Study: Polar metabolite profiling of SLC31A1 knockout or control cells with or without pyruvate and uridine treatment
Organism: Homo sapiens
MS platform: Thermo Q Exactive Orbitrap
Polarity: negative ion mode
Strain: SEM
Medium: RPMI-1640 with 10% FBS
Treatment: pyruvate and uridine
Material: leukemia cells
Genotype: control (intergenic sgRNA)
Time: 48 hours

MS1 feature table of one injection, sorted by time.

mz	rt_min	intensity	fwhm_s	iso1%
306.838	4.20	8.1e5	4	-
88.107	4.23	1.5e6	15	-
273.961	4.24	9.4e5	6	-
275.013	4.27	1.3e6	11	-
156.996	4.27	1.4e6	6	-
310.977	4.27	1.1e6	9	-
189.979	4.30	1.5e6	6	-
141.985	4.35	1.5e6	6	-
235.978	4.37	9.7e5	6	-
307.129	4.37	1.2e6	7	-
88.106	4.40	1.5e6	19	-
379.007	4.42	1.6e6	19	-
140.051	4.42	1.3e6	6	-
229.962	4.44	1.4e6	12	-
306.843	4.47	1.2e6	15	-
273.961	4.49	1.2e6	9	-
305.978	4.50	1.4e6	6	-
307.129	4.50	1.2e6	10	-
129.019	4.52	1.4e6	6	-
178.987	4.55	1.6e6	13	-
197.006	4.60	1.5e6	10	-
261.229	4.61	1.1e6	10	-
76.748	4.64	1.3e6	33	-
273.961	4.66	8.7e5	6	-
302.015	4.67	1.3e6	40	-
78.906	4.67	1.2e6	41	-
153.946	4.67	1.0e6	6	-
139.030	4.69	1.5e6	16	-
229.962	4.71	1.2e6	38	-
173.007	4.74	1.4e6	10	-
234.985	4.77	1.5e6	8	-
178.987	4.82	1.5e6	12	-
261.228	4.84	1.3e6	13	-
241.974	4.87	1.3e6	3	-
176.984	4.89	1.3e6	9	-
261.989	4.92	1.5e6	6	-
138.968	4.94	1.6e6	10	-
243.989	4.96	1.5e6	60	-
310.977	4.98	1.1e6	6	-
139.029	4.99	1.4e6	16	-
246.985	5.01	9.9e5	13	-
176.018	5.04	1.2e6	9	-
428.935	5.04	1.2e6	21	-
76.748	5.04	1.1e6	15	-
138.942	5.06	1.4e6	13	-
286.971	5.06	1.4e6	9	-
258.875	5.06	1.1e6	9	-
153.946	5.09	1.6e6	12	-
306.843	5.09	1.5e6	25	-
273.961	5.11	9.1e5	18	-
257.864	5.13	1.4e6	7	-
307.130	5.13	9.9e5	9	-
156.996	5.14	1.5e6	12	-
188.984	5.14	1.5e6	18	-
278.998	5.14	1.2e6	9	-
302.015	5.14	1.2e6	6	-
270.042	5.21	1.6e6	6	-
112.987	5.21	1.4e6	10	-
153.946	5.24	1.3e6	10	-
147.015	5.29	1.0e6	6	-
78.905	5.29	8.4e5	12	-
302.015	5.29	8.2e5	6	-
215.988	5.31	1.2e6	18	-
176.984	5.31	9.2e5	9	-
156.996	5.31	7.6e5	9	-
199.022	5.33	1.2e6	10	-
170.020	5.33	1.1e6	6	-
150.002	5.33	1.1e6	40	-
257.879	5.35	9.6e5	6	-
246.023	5.35	8.7e5	39	-
759.974	5.36	1.3e6	7	-
307.023	5.38	1.1e6	10	-
292.964	5.38	1.3e6	15	-
307.129	5.38	7.2e5	12	-
310.977	5.38	6.3e5	4	-
289.982	5.38	4.4e5	3	-
126.968	5.41	1.2e6	22	-
145.014	5.41	8.7e5	7	-
167.988	5.41	6.7e5	9	-
186.957	5.41	6.6e5	6	-
122.025	5.43	1.2e6	38	-
149.997	5.43	8.9e5	16	-
416.947	5.45	6.2e5	14	-
154.003	5.46	1.4e6	27	-
261.061	5.48	8.5e5	3	-
258.018	5.50	1.1e6	9	-
261.974	5.51	1.2e6	7	-
197.977	5.51	8.5e5	6	-
176.984	5.51	6.8e5	6	-
306.842	5.51	5.3e5	5	-
122.007	5.51	5.0e5	6	-
170.020	5.51	4.8e5	6	-
350.953	5.53	4.1e5	7	-
222.982	5.53	8.5e5	22	-
76.748	5.53	4.8e5	9	-
159.030	5.56	1.1e6	21	-
394.766	5.56	1.1e6	6	-
257.867	5.56	9.8e5	6	-
135.056	5.56	8.6e5	15	-
197.481	5.56	7.2e5	9	-
243.989	5.56	7.0e5	14	-
179.996	5.56	6.5e5	13	-
235.978	5.56	5.4e5	7	-
228.998	5.56	3.8e5	4	-
87.996	5.58	1.1e6	7	-
594.979	5.58	8.9e5	43	-
228.951	5.58	8.9e5	21	-
812.923	5.58	8.2e5	10	-
154.993	5.58	7.4e5	9	-
121.029	5.58	7.3e5	6	-
188.984	5.58	6.8e5	6	-
310.977	5.58	6.1e5	6	-
259.970	5.61	1.2e6	9	-
184.023	5.61	7.5e5	18	-
154.996	5.63	1.3e6	13	-
145.014	5.63	1.3e6	10	-
201.021	5.63	8.9e5	22	-
205.974	5.63	7.4e5	22	-
234.969	5.63	4.2e5	15	-
586.993	5.65	1.5e6	37	-
277.992	5.65	1.4e6	21	-
306.842	5.65	4.5e5	6	-
306.967	5.66	1.4e6	12	-
261.974	5.66	1.1e6	7	-
101.024	5.66	8.6e5	25	-
243.985	5.66	6.2e5	9	-
395.926	5.67	7.1e5	6	-
395.167	5.68	1.4e6	16	-
214.995	5.68	9.4e5	27	-
395.185	5.68	7.8e5	6	-
175.486	5.68	6.3e5	6	-
217.020	5.68	6.1e5	6	-
126.986	5.68	5.4e5	6	-
347.026	5.68	5.1e5	10	-
78.906	5.68	3.4e5	18	-
395.914	5.70	8.0e5	6	-
255.233	5.70	9.7e5	22	-
121.029	5.70	7.7e5	128	-
189.979	5.70	7.2e5	7	-
138.991	5.70	6.6e5	6	-
75.009	5.70	5.4e5	7	-
147.015	5.70	4.5e5	6	-
587.994	5.70	3.9e5	4	-
130.023	5.73	9.1e5	24	-
277.996	5.73	8.7e5	10	-
71.014	5.73	8.1e5	25	-
197.481	5.73	7.2e5	12	-
179.995	5.73	5.5e5	6	-
149.997	5.73	5.2e5	9	-
102.020	5.75	1.2e6	28	-
353.975	5.75	4.9e5	10	-
258.026	5.77	4.0e5	10	-
156.001	5.78	6.2e5	24	-
415.010	5.78	5.8e5	18	-
409.044	5.78	3.5e5	8	-
394.766	5.80	1.3e6	10	-
152.985	5.80	8.2e5	26	-
83.014	5.80	6.3e5	24	-
178.988	5.80	4.3e5	6	-
201.002	5.80	4.0e5	6	-
257.878	5.82	4.3e5	7	-
106.996	5.85	1.5e6	10	-
85.029	5.85	1.4e6	27	-
200.013	5.85	5.2e5	9	-
167.988	5.85	5.1e5	15	-
310.977	5.85	4.3e5	6	-
283.264	5.85	3.5e5	9	-
76.748	5.85	2.7e5	6	-
174.002	5.88	6.1e5	19	-
108.003	5.88	6.0e5	10	-
90.028	5.88	3.3e5	9	-
391.034	5.90	1.4e6	12	-
154.996	5.90	1.2e6	10	-
152.985	5.90	1.1e6	16	-
87.996	5.90	1.0e6	21	-
759.974	5.90	9.8e5	21	-
154.015	5.90	9.5e5	25	-
394.882	5.90	8.3e5	6	-
395.941	5.90	8.2e5	7	-
87.009	5.90	5.6e5	18	-
287.041	5.90	3.3e5	6	-
257.938	5.92	5.0e5	7	-
395.171	5.93	1.5e6	12	19
352.981	5.93	5.4e5	9	-
127.004	5.93	5.2e5	9	-
88.004	5.93	4.1e5	7	-
365.975	5.93	3.4e5	4	-
124.987	5.95	4.8e5	12	-
189.992	5.95	4.2e5	7	-
395.914	5.97	7.5e5	55	-
396.022	5.97	6.8e5	28	-
399.961	5.97	4.0e5	6	-
394.754	5.97	1.2e6	5	23
258.089	5.97	1.1e6	8	-
257.871	5.97	1.1e6	9	-
310.977	5.97	3.2e5	7	-
307.023	5.99	6.6e5	25	-
154.996	6.00	6.7e5	19	-
618.958	6.00	3.6e5	19	-
415.010	6.00	3.1e5	5	-
78.906	6.00	2.8e5	13	-
395.051	6.02	9.8e5	9	-
257.945	6.02	6.5e5	4	-
306.843	6.02	2.9e5	10	-
179.995	6.02	5.5e5	7	-
351.011	6.02	2.9e5	18	-
157.011	6.02	2.7e5	7	-
76.748	6.02	2.5e5	6	-
188.984	6.02	2.4e5	7	-
395.184	6.04	6.7e5	4	-
139.985	6.05	5.6e5	22	-
174.013	6.05	4.7e5	16	-
217.020	6.05	4.5e5	9	-
88.106	6.05	3.4e5	25	-
154.003	6.07	7.5e5	27	-
154.058	6.07	5.9e5	12	-
307.128	6.07	3.0e5	17	-
258.092	6.09	7.6e5	6	-
152.985	6.10	9.6e5	6	-
259.970	6.10	4.6e5	7	-
184.023	6.10	3.5e5	6	-
88.107	6.12	3.7e5	25	-
234.985	6.12	3.4e5	10	-
394.743	6.14	7.9e5	15	-
257.864	6.14	3.0e5	4	-
207.051	6.15	4.0e5	7	-
618.959	6.15	2.8e5	3	-
241.974	6.15	2.7e5	6	-
394.762	6.17	1.3e6	6	-
759.974	6.17	6.7e5	13	-
795.939	6.17	4.4e5	6	-
813.926	6.20	3.2e5	6	-
225.997	6.20	3.1e5	3	-
409.044	6.20	3.1e5	9	-
399.961	6.21	2.4e5	18	-
87.997	6.22	8.9e5	12	-
458.909	6.22	6.2e5	17	-
228.951	6.22	5.7e5	13	-
167.988	6.22	5.1e5	36	-
277.009	6.22	3.4e5	9	-
248.973	6.22	3.0e5	6	-
594.978	6.24	4.2e5	22	-
625.952	6.24	3.1e5	12	-
152.985	6.24	8.0e5	7	-
258.088	6.24	5.7e5	6	-
108.003	6.24	4.9e5	10	-
584.977	6.24	2.5e5	3	-
395.184	6.26	1.0e6	6	-
394.883	6.26	7.4e5	7	-
822.914	6.27	5.8e5	13	-
257.938	6.27	2.5e5	7	-
212.018	6.29	3.8e5	6	-
94.981	6.29	2.7e5	6	-
117.019	6.29	2.3e5	6	-
395.051	6.31	8.0e5	30	-
306.967	6.32	1.0e6	10	-
106.996	6.32	9.6e5	12	-
152.985	6.32	6.9e5	9	-
171.015	6.32	6.3e5	12	-
156.001	6.32	4.5e5	13	-
201.021	6.34	2.7e5	9	-
123.009	6.34	2.6e5	9	-
310.977	6.34	2.5e5	7	-
258.010	6.36	8.5e5	22	-
257.865	6.36	3.2e5	4	-
258.000	6.37	6.8e5	6	-
258.093	6.37	6.1e5	6	-
379.978	6.37	2.9e5	15	-
416.947	6.39	6.0e5	59	-
394.741	6.39	5.3e5	5	-
352.981	6.39	3.8e5	10	-
87.996	6.42	1.0e6	7	-
123.986	6.42	3.9e5	12	-
198.002	6.42	3.7e5	10	-
306.843	6.42	2.8e5	4	-
76.748	6.42	2.4e5	13	-
258.004	6.44	6.2e5	12	-
396.022	6.44	6.2e5	24	-
396.908	6.44	4.2e5	6	-
625.952	6.44	3.0e5	9	-
258.091	6.44	5.7e5	10	-
164.018	6.44	3.9e5	6	-
154.048	6.44	3.6e5	21	-
307.128	6.44	3.1e5	22	-
137.105	6.44	2.8e5	10	-
257.868	6.47	5.0e5	9	-
795.941	6.47	4.6e5	24	-
88.106	6.47	3.4e5	13	-
283.263	6.47	2.1e5	7	-
152.985	6.49	8.3e5	12	-
307.004	6.49	7.1e5	9	-
394.746	6.52	7.3e5	9	-
198.015	6.52	5.6e5	12	-
130.087	6.52	3.9e5	16	-
108.003	6.52	3.6e5	21	-
257.938	6.52	2.2e5	8	-
372.957	6.54	2.2e5	7	-
94.996	6.54	4.1e5	10	-
164.018	6.57	2.7e5	6	-
214.995	6.57	2.6e5	6	-
625.952	6.57	2.1e5	15	-
395.036	6.59	1.2e6	13	-
594.978	6.59	2.5e5	13	-
399.960	6.59	2.4e5	18	-
150.002	6.59	2.8e5	9	-
812.924	6.62	1.2e6	55	37
87.996	6.62	7.8e5	6	-
395.759	6.62	2.7e5	13	-
378.970	6.62	2.5e5	7	-
368.011	6.62	2.1e5	12	-
306.843	6.62	2.1e5	12	-
76.748	6.62	1.9e5	6	-
98.994	6.62	1.7e5	18	-
139.989	6.64	1.5e6	9	-
182.010	6.64	3.1e5	7	-
130.023	6.64	2.1e5	9	-
396.011	6.66	3.3e5	6	-
307.015	6.66	3.1e5	18	-
153.992	6.67	7.2e5	9	-
154.963	6.67	6.6e5	12	-
379.978	6.67	3.1e5	7	-
156.996	6.67	2.3e5	6	-
182.995	6.69	1.6e5	7	-
156.001	6.72	3.2e5	21	-
395.187	6.73	5.3e5	4	-
584.977	6.73	3.2e5	30	-
257.970	6.74	5.0e5	6	-
814.922	6.74	2.8e5	16	-
417.950	6.74	1.1e5	5	-
372.957	6.76	1.7e5	10	-
394.757	6.76	9.1e5	5	-
201.026	6.76	4.7e5	27	-
123.009	6.76	2.7e5	61	-
157.123	6.76	2.0e5	13	-
151.994	6.76	1.3e5	9	-
394.896	6.78	7.5e5	13	-
335.044	6.79	1.6e5	7	-
244.007	6.79	1.4e5	15	-
123.986	6.79	1.1e5	6	-
153.989	6.81	2.2e5	10	-
200.998	6.81	2.2e5	24	-
760.970	6.84	4.2e5	28	-
71.014	6.84	3.3e5	24	-
108.004	6.84	2.9e5	15	-
365.037	6.84	2.8e5	23	-
288.917	6.84	1.9e5	28	-
280.104	6.84	1.9e5	15	-
212.002	6.84	1.7e5	13	-
156.996	6.84	1.6e5	6	-
124.988	6.84	1.3e5	7	-
315.072	6.84	1.2e5	18	-
337.059	6.84	1.1e5	3	-
287.041	6.86	5.6e5	21	25
247.027	6.86	4.2e5	6	-
689.029	6.86	1.3e5	7	-
657.037	6.86	1.1e5	4	-
247.063	6.86	1.2e6	4	-
163.061	6.86	1.0e6	12	-
291.053	6.86	5.9e5	4	-
122.025	6.86	5.5e5	67	-
151.051	6.86	5.0e5	19	-
141.019	6.86	4.2e5	6	-
202.041	6.86	3.9e5	7	-
301.056	6.86	2.2e5	7	-
291.036	6.86	2.2e5	17	-
246.067	6.86	2.0e5	5	-
774.966	6.86	1.9e5	6	-
290.057	6.86	1.7e5	4	-
153.946	6.86	1.6e5	13	-
556.984	6.86	1.4e5	3	-
322.997	6.86	1.3e5	9	-
386.973	6.86	1.2e5	12	-
377.054	6.86	1.1e5	6	-
221.067	6.86	1.0e5	16	-
333.047	6.88	1.1e6	19	13
363.038	6.88	6.1e5	9	13
405.068	6.88	1.9e5	19	-
669.049	6.88	1.3e5	4	-
313.056	6.88	1.1e5	17	-
335.062	6.89	1.5e6	19	12
146.046	6.89	1.4e6	19	-
321.001	6.89	1.4e6	19	-
142.015	6.89	1.2e6	21	-
120.999	6.89	1.1e6	19	-
165.067	6.89	8.8e5	24	-
165.997	6.89	8.0e5	19	9
153.067	6.89	6.5e5	19	-
159.011	6.89	6.3e5	7	-
113.024	6.89	4.3e5	9	-
189.041	6.89	3.7e5	18	-
377.073	6.89	3.6e5	18	27
235.046	6.89	3.4e5	16	-
72.993	6.89	3.4e5	51	-
594.979	6.89	3.2e5	6	-
593.959	6.89	2.9e5	12	-
126.905	6.89	2.8e5	12	-
378.989	6.89	2.8e5	15	-
439.045	6.89	2.6e5	3	-
124.004	6.89	2.4e5	19	-
166.015	6.89	2.2e5	69	-
